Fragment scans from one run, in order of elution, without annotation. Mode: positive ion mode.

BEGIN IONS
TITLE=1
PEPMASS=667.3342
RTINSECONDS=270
659.3795 9
645.3622 9
635.3855 8
592.3484 19
591.3441 31
589.2958 9
562.0534 10
443.2433 20
428.2796 17
317.1583 11
270.1356 11
231.1691 9
213.0891 10
201.1246 43
187.1084 10
173.1288 100
147.1115 12
86.0994 10
END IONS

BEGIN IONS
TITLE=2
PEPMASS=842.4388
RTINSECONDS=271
842.4395 100
834.4351 5
761.9156 7
760.8969 7
760.3967 16
759.8924 4
746.4099 4
704.3698 8
703.8648 8
681.3234 6
680.3351 6
389.2169 8
279.1651 6
276.1409 14
259.1076 5
230.1576 5
229.1555 13
136.0795 5
END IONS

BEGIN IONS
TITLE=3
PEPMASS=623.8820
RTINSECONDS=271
622.0277 100
215.1373 7
187.1440 31
END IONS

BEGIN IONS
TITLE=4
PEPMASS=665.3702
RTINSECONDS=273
659.3673 6
645.3474 9
628.3380 6
625.3680 6
591.3395 15
581.8735 6
509.2903 6
472.2619 6
443.7500 7
442.2585 6
428.2872 20
288.1515 10
263.1369 10
263.1021 10
201.1224 47
174.1339 7
173.1281 100
136.0803 10
END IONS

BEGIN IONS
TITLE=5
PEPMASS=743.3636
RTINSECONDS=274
743.3646 100
734.8531 26
734.3576 15
677.3914 17
659.3995 15
579.2557 18
565.3242 17
564.3125 30
480.1935 21
463.1718 16
452.2356 15
434.1886 20
333.1187 40
315.1099 20
246.0897 46
235.1103 19
201.0653 16
104.0522 21
END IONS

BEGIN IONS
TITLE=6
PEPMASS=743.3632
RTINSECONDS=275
743.3668 100
734.3420 19
682.6771 16
677.8251 16
650.7692 21
636.0939 21
622.3212 19
565.3139 21
564.3052 18
462.1837 16
443.2945 22
435.1742 18
333.1238 30
246.0881 22
235.1057 20
229.1448 25
202.0812 16
189.0906 17
END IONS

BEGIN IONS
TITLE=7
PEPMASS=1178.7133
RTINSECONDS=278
1178.7131 100
1177.1732 11
1176.6001 9
1146.9211 14
1123.8362 18
1060.7102 11
1056.6035 10
1030.3289 15
1014.5765 12
857.4525 11
740.4321 15
739.4351 55
737.4813 16
721.4185 12
719.4251 9
442.2632 24
440.3230 11
341.2255 14
END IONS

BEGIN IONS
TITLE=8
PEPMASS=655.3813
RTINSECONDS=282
622.3549 33
571.3323 75
555.2983 20
554.2980 15
526.2999 17
473.2742 15
472.2567 78
458.2364 19
455.2263 16
443.2680 47
442.2635 100
440.2863 39
360.1739 18
359.1716 60
341.2165 15
325.1898 26
246.0927 31
212.0995 40
END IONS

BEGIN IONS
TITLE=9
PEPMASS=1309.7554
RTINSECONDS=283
1309.7576 100
1308.0348 7
1307.7188 8
1306.8336 5
1254.5286 6
1160.8051 8
1114.1002 5
889.7639 9
868.4859 15
839.5228 6
838.4956 8
819.3886 6
768.6254 7
740.4457 19
739.4335 36
707.2892 6
545.2804 5
309.1937 6
END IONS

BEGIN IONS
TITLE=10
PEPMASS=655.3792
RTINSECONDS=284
622.3510 21
572.3401 16
571.3251 79
543.3325 19
509.2691 27
473.2614 17
472.2548 63
458.2408 36
443.2667 19
442.2618 86
440.2780 18
425.2371 18
360.1770 17
359.1740 100
341.2183 23
325.1870 36
246.0903 42
212.1022 41
END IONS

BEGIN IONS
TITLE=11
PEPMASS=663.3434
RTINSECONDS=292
663.3432 100
646.3229 14
629.9251 16
572.8123 18
558.2709 14
533.2400 15
513.7681 13
448.7287 18
447.0736 12
439.2159 13
371.2197 13
346.1800 15
319.1511 22
251.1500 13
217.1374 16
172.1158 12
156.0800 48
129.1049 26
END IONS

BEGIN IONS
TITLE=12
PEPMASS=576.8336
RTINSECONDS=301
553.5981 12
553.3351 11
494.8987 10
490.2513 10
486.2576 16
431.1717 12
390.3568 12
365.1414 10
356.1886 12
341.2112 11
243.1046 12
228.1336 31
227.1719 13
217.0771 10
203.1048 15
201.1416 15
200.1378 100
183.1138 14
END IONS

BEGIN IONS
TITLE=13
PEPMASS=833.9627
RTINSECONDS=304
833.9586 100
832.3015 10
830.4658 8
776.4410 8
775.4883 9
758.0461 9
747.9517 10
714.6053 10
666.2751 9
563.3170 31
529.7650 9
519.2167 11
451.2382 11
450.2362 41
405.1631 11
373.1459 10
322.1438 28
262.1179 12
END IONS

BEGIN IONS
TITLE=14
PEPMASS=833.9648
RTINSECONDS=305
833.9633 100
780.3701 15
779.3629 18
775.4810 25
759.9133 11
747.4100 13
666.2926 17
662.3793 29
582.3434 13
563.3378 26
451.2437 23
450.2335 99
390.1804 16
322.1434 30
279.1446 13
262.1314 15
234.1232 12
229.1534 25
END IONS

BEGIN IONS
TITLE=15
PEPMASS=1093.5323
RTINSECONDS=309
1093.5275 100
1090.4730 5
1081.7611 7
1058.8256 10
996.7167 5
984.9216 5
955.4734 7
946.9892 6
936.3269 7
890.2982 5
888.7736 5
883.7032 6
656.3195 8
633.1707 5
623.9505 7
457.2102 6
384.1763 7
372.0606 5
END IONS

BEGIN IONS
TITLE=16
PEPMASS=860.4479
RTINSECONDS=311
860.4424 20
852.9276 32
852.4289 27
851.9327 40
851.4364 40
778.9094 20
778.4147 35
777.9092 62
670.8616 37
670.3622 67
604.8165 35
495.2557 23
494.2550 100
476.2517 29
381.1764 60
329.1810 31
267.1321 65
216.0970 41
END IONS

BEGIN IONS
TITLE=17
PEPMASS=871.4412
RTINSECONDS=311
871.4305 100
862.9363 10
860.9485 27
852.4367 11
851.9294 12
851.4354 17
809.0822 11
778.9124 10
778.4088 18
777.8985 18
614.3237 16
604.8102 13
495.2654 14
382.1750 26
381.1719 15
329.1837 11
267.1338 20
84.0508 13
END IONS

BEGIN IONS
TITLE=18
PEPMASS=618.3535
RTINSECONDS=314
578.7876 39
557.3219 40
540.7697 48
525.9973 36
519.2311 40
503.7701 65
428.9625 38
405.1654 40
357.6544 48
344.2554 52
326.2375 60
262.1200 41
234.1223 100
231.1710 49
185.1636 71
120.0822 85
116.0682 36
86.1033 57
END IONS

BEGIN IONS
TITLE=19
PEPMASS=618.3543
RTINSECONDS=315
594.9897 22
594.7179 20
587.2968 20
519.2191 28
515.2614 20
503.2711 51
327.9572 23
309.1656 21
263.1395 27
261.1556 26
234.1160 39
231.1697 100
227.1751 27
205.1237 21
185.1611 27
172.0824 20
165.1055 21
134.0922 21
END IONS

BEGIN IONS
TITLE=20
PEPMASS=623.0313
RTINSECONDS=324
623.0290 60
558.0182 26
540.0044 100
514.9001 22
477.9863 21
477.2333 26
475.9960 24
455.9821 19
423.2179 18
415.9656 30
407.0732 19
385.1486 19
375.2013 20
309.2055 20
226.1098 20
184.0697 23
129.1048 23
103.0104 21
END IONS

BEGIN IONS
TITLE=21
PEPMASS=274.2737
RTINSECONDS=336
274.2702 100
256.2664 16
241.0725 5
230.2436 10
229.0331 4
212.2329 6
203.0826 4
179.0776 4
172.0410 7
157.9901 6
121.1048 4
106.0884 4
103.0879 6
102.0956 13
102.0616 6
88.0815 7
END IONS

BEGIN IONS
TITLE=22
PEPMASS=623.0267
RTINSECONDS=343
623.0239 100
558.0133 62
539.9976 41
518.1837 18
512.7497 22
505.2485 18
493.9990 16
373.9557 26
352.1816 17
299.1388 16
270.1454 17
269.9323 21
244.1380 17
196.1096 20
181.1040 16
155.0800 18
139.0897 16
131.0947 18
END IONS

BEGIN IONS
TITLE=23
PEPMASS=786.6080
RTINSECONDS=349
606.5622 19
605.5496 78
604.5364 38
603.5359 54
563.2214 9
414.2095 9
369.1878 7
352.2786 9
339.2858 11
284.2001 7
279.0859 8
265.2507 9
201.1231 7
198.1153 7
184.0747 100
173.0182 8
166.0620 7
141.0950 7
END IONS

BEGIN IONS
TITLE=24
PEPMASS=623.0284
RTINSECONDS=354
623.0228 100
562.2531 32
558.0323 50
541.0026 66
540.0060 92
530.2518 57
498.9916 36
478.0028 50
477.9788 54
463.2067 30
457.9801 36
455.9953 30
393.9677 43
393.3007 33
308.1698 32
201.1243 32
181.0866 31
138.0577 53
END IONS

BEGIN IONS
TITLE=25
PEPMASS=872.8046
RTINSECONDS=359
872.8004 55
867.1339 15
833.7737 23
793.4286 17
790.4357 35
790.1072 18
789.7687 27
722.3904 15
462.3413 60
462.2428 28
455.1664 21
437.1877 17
343.1983 100
306.1451 25
249.1256 19
215.1398 17
187.1449 22
101.0746 36
END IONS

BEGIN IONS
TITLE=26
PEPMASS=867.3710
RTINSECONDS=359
867.3760 3
791.0557 3
731.1664 4
646.9449 3
606.5645 3
604.5312 5
603.5298 4
456.1684 3
455.2666 3
455.2225 4
455.1680 16
454.1722 34
453.1678 100
437.1934 13
343.1946 5
187.1462 7
129.1046 3
120.0791 5
END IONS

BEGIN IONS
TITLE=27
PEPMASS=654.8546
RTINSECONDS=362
626.3066 12
576.3383 12
575.3466 34
462.2437 20
461.2590 13
452.2487 22
437.1916 44
344.2028 20
343.1960 54
339.1964 16
284.1234 15
276.1311 19
215.1382 41
187.1460 100
129.1041 11
120.0836 75
102.0749 12
101.0745 36
END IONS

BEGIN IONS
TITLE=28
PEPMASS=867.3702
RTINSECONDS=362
455.1654 10
454.1681 25
453.1635 100
437.1934 6
343.1983 5
215.1408 5
187.1456 5
END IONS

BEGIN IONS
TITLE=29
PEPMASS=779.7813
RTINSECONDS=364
776.6687 8
767.9715 7
767.4692 7
735.4206 7
674.3243 7
658.7420 8
592.5894 7
591.5591 11
563.0414 7
532.3008 8
499.2765 7
474.7455 8
438.1983 20
437.1885 100
415.2218 7
365.1868 8
361.2676 6
120.0814 13
END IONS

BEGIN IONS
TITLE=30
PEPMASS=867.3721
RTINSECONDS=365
455.1635 10
454.1658 24
453.1651 100
END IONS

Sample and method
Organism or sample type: Homo sapiens
Mass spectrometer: maXis
Method: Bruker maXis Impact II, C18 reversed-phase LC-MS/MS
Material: sputum
Extract: ethyl acetate and methanol
Clinical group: cystic fibrosis
Title: Longitudinal CF Sputum Samples
